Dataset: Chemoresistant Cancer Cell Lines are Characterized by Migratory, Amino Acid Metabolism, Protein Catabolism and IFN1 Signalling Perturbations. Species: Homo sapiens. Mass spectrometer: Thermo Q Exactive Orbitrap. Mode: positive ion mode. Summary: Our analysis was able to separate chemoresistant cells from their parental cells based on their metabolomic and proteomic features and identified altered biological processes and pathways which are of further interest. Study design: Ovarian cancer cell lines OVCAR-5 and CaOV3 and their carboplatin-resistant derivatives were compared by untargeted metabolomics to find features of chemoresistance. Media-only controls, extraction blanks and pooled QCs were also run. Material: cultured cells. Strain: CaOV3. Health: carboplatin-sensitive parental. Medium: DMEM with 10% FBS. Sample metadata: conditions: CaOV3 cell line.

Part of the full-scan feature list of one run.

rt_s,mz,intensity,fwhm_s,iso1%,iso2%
663,599.4010,1.1e6,11,-,-
663,167.0898,1.0e6,18,-,-
664,129.0661,3.0e6,9,-,-
664,112.0507,1.9e6,9,-,-
664,758.5667,1.6e6,39,-,-
664,389.2024,1.4e6,10,-,-
664,391.1715,1.3e6,13,-,-
664,787.6009,1.2e6,29,-,-
664,158.1653,1.2e6,11,-,-
664,733.5554,1.0e6,6,-,-
664,417.7747,9.5e5,8,-,-
665,513.2093,4.3e6,16,-,-
665,491.2272,1.6e6,21,-,-
665,338.1383,1.4e6,5,-,-
665,244.1177,1.3e6,9,-,-
665,334.0926,9.7e5,8,-,-
666,318.0949,3.2e6,15,-,-
666,157.0973,1.5e6,22,-,-
666,697.5395,1.3e6,8,-,-
666,95.0605,1.1e6,9,-,-
666,188.1283,3.4e6,21,-,-
666,855.7375,2.0e6,13,-,-
666,1069.6655,1.5e6,14,-,-
666,114.0915,1.0e6,14,-,-
667,150.1083,6.1e6,9,-,-
667,135.0352,2.4e6,15,-,-
667,376.2263,2.2e6,15,-,-
667,149.1320,1.9e6,5,-,-
667,133.0419,1.7e6,5,-,-
667,132.1188,1.5e6,7,-,-
667,88.0341,1.2e6,15,-,-
667,387.2491,1.0e6,6,-,-
667,85.0285,9.6e5,18,-,-
668,581.2528,3.2e6,12,-,-
668,213.9784,3.0e6,15,-,-
668,90.0373,1.5e6,12,-,-
668,288.2533,1.3e6,47,-,-
668,514.2117,1.2e6,9,-,-
668,133.0183,1.1e6,5,-,-
669,407.1596,3.7e6,10,-,-
669,786.5983,2.9e6,29,-,-
669,134.0312,2.1e6,14,-,-
669,299.1094,2.0e6,6,-,-
669,238.9908,1.9e6,15,-,-
669,133.0237,1.6e6,6,-,-
669,140.0536,1.6e6,16,-,-
669,306.1355,1.2e6,12,-,-
669,133.0723,1.1e6,9,-,-
670,258.1084,4.5e6,15,-,-
670,363.1422,1.2e6,13,-,-
670,786.1630,1.1e6,14,-,-
670,115.0215,1.0e6,5,-,-
671,343.9373,1.8e6,22,-,-
671,138.0494,1.6e6,14,-,-
671,160.0962,1.4e6,36,-,-
671,506.2111,1.3e6,6,-,-
672,150.9919,2.3e6,14,-,-
672,149.1351,2.2e6,8,-,-
672,87.0265,2.0e6,12,-,-
673,150.0081,5.8e6,7,-,-
673,341.9392,2.1e6,22,-,-
673,362.1492,1.7e6,15,-,-
673,308.0912,1.6e6,39,-,-
673,123.9646,1.4e6,28,-,-
673,372.1513,1.0e6,11,-,-
674,150.0748,6.7e6,16,-,-
674,150.0816,6.0e6,9,-,-
674,760.5843,4.5e6,73,-,-
674,951.1526,4.2e6,6,-,-
674,193.1420,1.5e6,39,-,-
674,133.0146,1.3e6,15,-,-
675,196.0972,3.1e6,13,-,-
675,1069.7938,2.3e6,24,-,-
675,187.1081,1.4e6,24,-,-
675,602.3951,1.3e6,5,-,-
676,332.1458,5.4e6,22,21,-
676,504.7090,1.9e6,14,-,-
676,484.2293,1.3e6,12,-,-
676,205.0172,1.0e6,6,-,-
676,371.1482,4.9e6,15,-,-
676,354.1486,4.8e6,14,-,-
676,170.1179,4.4e6,16,-,-
676,950.9290,3.9e6,5,-,-
676,732.5520,2.2e6,30,-,-
676,1222.0512,1.7e6,15,-,-
676,295.1291,1.7e6,15,-,-
677,186.1129,3.4e6,15,-,-
677,243.0530,3.1e6,24,-,-
677,374.2366,2.7e6,60,-,-
677,205.1736,1.6e6,6,-,-
677,157.0608,1.6e6,15,-,-
677,506.7077,1.1e6,6,-,-
677,119.0686,1.0e6,15,-,-
677,328.1390,1.0e6,8,-,-
678,171.1129,5.2e6,69,-,-
678,205.0711,3.9e6,15,-,-
678,150.0349,3.9e6,9,-,-
678,310.1495,2.5e6,16,-,-
678,599.4017,1.5e6,53,-,-
678,283.8186,1.4e6,61,-,-
679,224.1282,3.5e6,46,-,-
679,471.3748,3.0e6,59,-,-
679,1069.4184,2.8e6,6,-,-
679,188.0887,2.1e6,12,-,-
679,145.9796,2.1e6,46,-,-
679,279.1269,2.0e6,12,-,-
679,328.8421,1.8e6,49,-,-
679,128.0708,1.6e6,41,-,-
679,150.0127,1.5e6,14,-,-
679,194.0842,9.5e5,43,-,-
680,143.0729,3.2e6,15,-,-
680,417.1878,2.0e6,15,-,-
680,335.1448,1.8e6,15,-,-
680,191.0553,1.8e6,17,-,-
680,502.7110,1.6e6,28,-,-
681,228.0828,2.6e6,27,-,-
681,142.0653,1.6e6,15,-,-
681,147.9781,1.1e6,34,-,-
682,200.1046,6.9e6,15,-,-
682,130.0648,4.5e6,17,-,-
682,431.1691,3.2e6,19,-,-
682,123.0555,2.9e6,64,-,-
682,950.4835,2.4e6,13,-,-
682,353.1918,2.3e6,15,-,-
682,217.1249,2.2e6,14,-,-
682,455.3495,2.1e6,71,-,-
682,184.0725,1.8e6,31,-,-
682,173.1366,1.3e6,15,-,-
682,310.0439,1.2e6,15,-,-
683,170.0602,5.4e6,15,-,-
683,147.0765,3.5e6,17,-,-
683,422.2181,3.4e6,14,-,-
683,234.9189,2.9e6,37,-,-
683,115.0542,2.1e6,17,-,-
683,186.1488,1.3e6,16,-,-
683,246.1235,1.2e6,15,-,-
683,160.0758,1.2e6,11,-,-
683,482.2051,9.7e5,14,-,-
683,126.0551,9.3e5,15,-,-
683,391.2843,9.3e5,47,-,-
684,186.0762,5.6e6,17,-,-
684,205.0661,3.8e6,5,-,-
684,1069.6694,2.7e6,5,-,-
684,236.9169,2.7e6,43,-,-
684,205.1234,2.4e6,12,-,-
684,431.2656,2.0e6,15,-,-
684,144.0657,1.8e6,20,-,-
684,417.7749,1.6e6,39,-,-
684,300.1052,1.4e6,15,-,-
685,117.0571,3.6e6,17,-,-
685,951.2597,1.8e6,16,-,-
685,144.9940,1.5e6,23,-,-
685,281.8206,1.1e6,42,-,-
686,950.8175,5.2e6,5,-,-
686,105.9537,4.4e6,71,-,-
686,205.1294,4.2e6,6,-,-
686,192.8878,3.4e6,53,-,-
686,205.0596,3.4e6,13,-,-
686,308.0458,2.3e6,15,-,-
686,199.0639,1.6e6,14,-,-
686,145.0025,1.3e6,8,-,-
686,697.9933,1.1e6,16,-,-
686,855.7386,2.9e6,10,-,-
686,1069.9234,2.3e6,5,-,-
686,249.0612,1.7e6,26,-,-
687,175.0714,1.9e6,14,-,-
688,951.0405,4.4e6,9,-,-
688,194.0483,3.6e6,39,-,-
688,415.7767,3.4e6,60,-,-
688,134.0813,2.7e6,15,-,-
688,168.0656,2.6e6,22,-,-
688,223.1006,1.8e6,17,-,-
689,224.1130,5.5e6,14,-,-
689,112.0871,2.0e6,24,-,-
689,214.0999,1.9e6,38,-,-
690,1069.5433,2.5e6,23,-,-
690,951.3751,1.9e6,15,-,-
690,204.1428,1.9e6,19,-,-
690,855.6365,1.5e6,3,-,-
690,141.1136,1.4e6,46,-,-
691,246.0951,3.3e6,15,-,-
691,205.0652,2.1e6,5,-,-
691,195.1347,1.7e6,15,-,-
691,144.9630,9.9e5,12,-,-
692,950.5951,3.0e6,5,-,-
692,260.0533,1.0e6,10,-,-
693,391.1711,2.8e6,16,24,-
693,323.8505,1.2e6,44,-,-
694,413.7782,5.2e6,59,-,-
694,378.1329,2.1e6,16,33,34
694,158.1654,1.3e6,44,-,-
695,855.8383,1.4e6,5,-,-
695,227.1140,1.3e6,18,-,-
696,455.1670,1.1e6,22,-,-
697,162.1127,2.9e6,16,-,-
697,136.0429,2.8e6,14,-,-
699,194.1179,2.0e6,60,-,-
699,1069.2947,1.6e6,12,-,-
699,250.0510,1.5e6,25,-,-
699,290.1041,1.4e6,15,-,-
699,344.1133,1.3e6,13,-,-
699,1222.3364,1.2e6,22,-,-
699,366.0965,9.6e5,14,-,-
700,119.0163,5.6e6,15,-,-
700,341.2626,5.2e6,62,-,-
700,681.5164,1.9e6,161,-,-
700,158.1178,1.4e6,46,-,-
701,253.1088,1.9e6,10,-,-
701,697.5401,1.5e6,48,-,-
701,269.1391,1.2e6,10,-,-
701,180.0868,1.0e6,53,-,-
702,270.1353,5.1e6,10,10,-
702,359.1847,1.3e6,10,-,-
702,1222.0509,1.1e6,14,-,-
702,237.0871,1.0e6,17,-,-
703,275.0908,4.5e6,9,9,-
703,274.0944,1.2e6,11,-,-
703,100.0508,1.1e6,8,-,-
704,950.7076,3.5e6,12,-,-
704,145.0473,3.2e6,12,-,-
704,170.0798,2.6e6,15,-,-
704,173.0423,1.4e6,14,-,-
705,228.1790,4.8e6,69,-,-
705,101.0599,1.0e6,20,-,-
706,276.1442,3.9e6,40,17,-
706,276.7281,1.1e6,15,-,-
706,1070.1717,1.1e6,25,-,-
706,144.9731,9.5e5,24,-,-
707,169.0473,1.5e6,26,-,-
708,144.1021,2.1e6,13,-,-
708,217.0684,1.4e6,22,-,-
709,332.1453,6.2e6,19,16,-
709,129.0548,4.8e6,34,-,-
709,192.0746,3.0e6,20,-,-
709,245.0769,1.1e6,9,-,-
710,124.0872,3.9e6,21,-,-
710,696.5372,2.9e6,59,-,-
710,164.0920,2.1e6,30,-,-
711,171.0959,6.7e6,25,11,-
711,147.0653,6.1e6,31,8,-
711,180.0691,9.9e5,18,-,-
711,155.0105,9.7e5,7,-,-
714,101.0600,1.2e6,5,-,-
715,278.1236,5.0e6,15,19,-
715,143.0817,2.6e6,15,-,-
716,300.1054,2.1e6,14,-,-
716,187.1080,1.8e6,15,-,-
716,198.0892,1.4e6,15,-,-
716,118.1031,9.3e5,3,-,-
716,118.1176,1.5e6,5,-,-
717,273.0405,2.2e6,23,-,-
717,146.1653,1.1e6,41,-,-
718,337.0871,4.6e6,26,13,-
718,1069.2947,1.2e6,8,-,-
720,118.0497,3.7e6,4,-,-
720,359.0689,1.8e6,14,-,-
721,344.2546,2.4e6,25,-,-
722,275.0388,1.3e6,27,-,-
722,171.0895,9.5e5,27,-,-
723,156.1019,3.3e6,15,-,-
723,361.9737,1.5e6,23,-,-
723,348.0849,1.2e6,15,-,-
723,442.1372,1.0e6,9,-,-
724,191.0292,6.3e6,24,-,-
724,339.1761,2.0e6,24,-,-
724,244.0935,1.5e6,21,-,-
724,443.1376,1.1e6,10,-,-
725,241.1547,2.2e6,69,-,-
725,118.0508,6.3e6,13,-,-
725,140.0684,4.9e6,14,-,-
725,155.0430,1.6e6,10,-,-
726,207.0192,4.0e6,18,-,-
726,570.4223,2.6e6,20,-,-
726,415.1573,2.5e6,13,-,-
726,223.0328,2.1e6,15,-,-
726,173.1368,1.4e6,22,-,-
726,530.2373,1.3e6,10,-,-
726,245.1499,1.2e6,23,-,-
727,296.0791,7.2e6,13,26,50
727,352.1714,6.8e6,13,18,-
727,413.1583,4.6e6,11,-,-
727,235.1652,3.9e6,15,-,-
727,468.1627,3.2e6,15,-,-
727,133.0611,2.7e6,10,-,-
727,414.1588,2.4e6,12,-,-
727,416.1571,1.2e6,10,-,-
727,96.0809,9.7e5,20,-,-
728,159.1129,6.5e6,15,-,-
728,221.0349,5.0e6,14,-,-
728,350.0875,1.9e6,22,-,-
728,209.0175,1.8e6,20,-,-
728,318.0613,1.6e6,11,-,-
728,273.0492,1.5e6,10,-,-
728,320.0594,1.4e6,9,-,-
729,117.4390,5.4e6,7,-,-
729,118.7392,5.3e6,7,-,-
729,117.4428,4.6e6,5,-,-
729,118.7355,4.1e6,7,-,-
730,118.1349,2.8e6,15,-,-
730,247.1290,1.4e6,24,-,-
732,162.0502,5.7e6,14,-,-
732,202.0689,5.0e6,21,-,-
732,301.1112,2.9e6,13,-,-
732,1069.5456,1.7e6,12,-,-
732,235.0925,1.1e6,16,-,-
733,127.0505,4.8e6,18,-,-
733,329.1742,3.8e6,19,-,-
733,131.0816,2.8e6,14,-,-
733,118.0409,2.4e6,9,-,-
733,203.0530,2.2e6,18,-,-
733,204.0303,1.9e6,14,-,-
733,218.1026,1.2e6,14,-,-
733,500.2967,1.1e6,23,-,-
734,951.1524,1.5e6,11,-,-
735,182.0483,7.2e6,15,-,-
735,118.1044,6.3e6,4,-,-
735,950.7121,1.5e6,10,-,-
735,950.5971,1.3e6,8,-,-
735,123.9646,1.2e6,6,-,-
735,118.7401,1.1e6,6,-,-
735,262.1286,9.8e5,14,-,-
736,366.1156,3.0e6,20,-,-
736,1222.0517,1.5e6,8,-,-
737,242.1152,2.6e6,19,-,-
738,189.1236,5.4e6,20,-,-
738,337.1606,1.7e6,15,-,-
739,160.0969,4.2e6,25,-,-
739,299.0958,1.4e6,9,-,-
739,328.8414,1.0e6,7,-,-
740,344.1019,3.4e6,13,-,-
740,115.4421,2.9e6,19,-,-
740,116.7049,2.8e6,21,-,-
740,328.1617,2.0e6,26,-,-
740,220.0225,1.1e6,13,-,-
740,697.5389,1.0e6,6,-,-
742,229.1547,5.8e6,20,-,-
742,253.1156,2.0e6,11,-,-
743,160.0345,6.2e6,14,-,-
743,116.0250,2.6e6,23,-,-
743,116.1180,2.4e6,6,-,-
743,116.7071,2.2e6,13,-,-
743,115.4397,2.2e6,14,-,-
744,157.0975,2.8e6,23,-,-
744,1069.4212,1.8e6,5,-,-
745,116.0913,3.7e6,5,-,-
745,950.9299,2.3e6,8,-,-
745,297.0797,1.8e6,13,-,-
745,343.2423,1.3e6,10,-,-
746,221.0173,6.0e6,20,-,-
746,173.0923,1.4e6,11,-,-
746,265.9990,1.3e6,11,-,-
747,237.1479,1.8e6,12,-,-
747,121.0813,1.2e6,19,-,-
748,342.2386,5.6e6,19,-,-
748,309.9501,2.2e6,18,-,-
748,246.0299,1.5e6,10,-,-
748,488.2964,1.5e6,9,-,-
748,143.0819,1.4e6,11,-,-
748,951.1502,1.2e6,12,-,-
749,145.0014,1.2e6,8,-,-
750,349.2647,1.3e6,16,-,-
751,200.0273,3.1e6,15,-,-
751,453.8452,2.0e6,25,-,-
751,950.8167,1.9e6,14,-,-
751,362.1010,1.6e6,9,-,-
751,144.9612,1.1e6,27,-,-
751,212.0855,9.8e5,15,-,-
753,307.9517,2.7e6,16,-,-
753,207.0018,9.5e5,18,-,-
754,341.2625,5.8e6,31,20,-
754,121.9663,2.8e6,37,-,-
754,205.0034,2.3e6,18,-,-
754,504.7091,1.1e6,7,-,-
754,370.0128,9.9e5,18,-,-
755,105.9537,5.2e6,21,-,-
755,471.3743,2.5e6,66,-,-
755,325.8489,1.9e6,21,-,-
755,201.5763,1.5e6,15,-,-
755,599.4020,1.2e6,29,-,-
755,234.9185,4.7e6,17,-,-
755,351.7521,2.4e6,9,-,-
755,194.1179,2.1e6,40,-,-
755,159.0963,1.4e6,15,-,-
756,198.0892,2.8e6,19,-,-
756,236.9165,2.5e6,24,-,-
756,283.8190,1.6e6,10,-,-
756,116.1181,1.5e6,9,-,-
756,298.0963,1.4e6,17,-,-
756,502.7105,1.3e6,14,-,-
756,328.8419,1.3e6,25,-,-
756,123.9648,1.2e6,21,-,-
756,283.1223,1.1e6,8,-,-
756,664.1153,1.1e6,5,-,-
756,116.0941,1.0e6,5,-,-
756,296.9181,9.3e5,4,-,-
757,233.1244,6.6e6,13,-,-
758,162.0610,3.3e6,13,-,-
758,106.0865,1.2e6,15,-,-
758,697.5385,1.2e6,37,-,-
758,308.2185,1.1e6,15,-,-
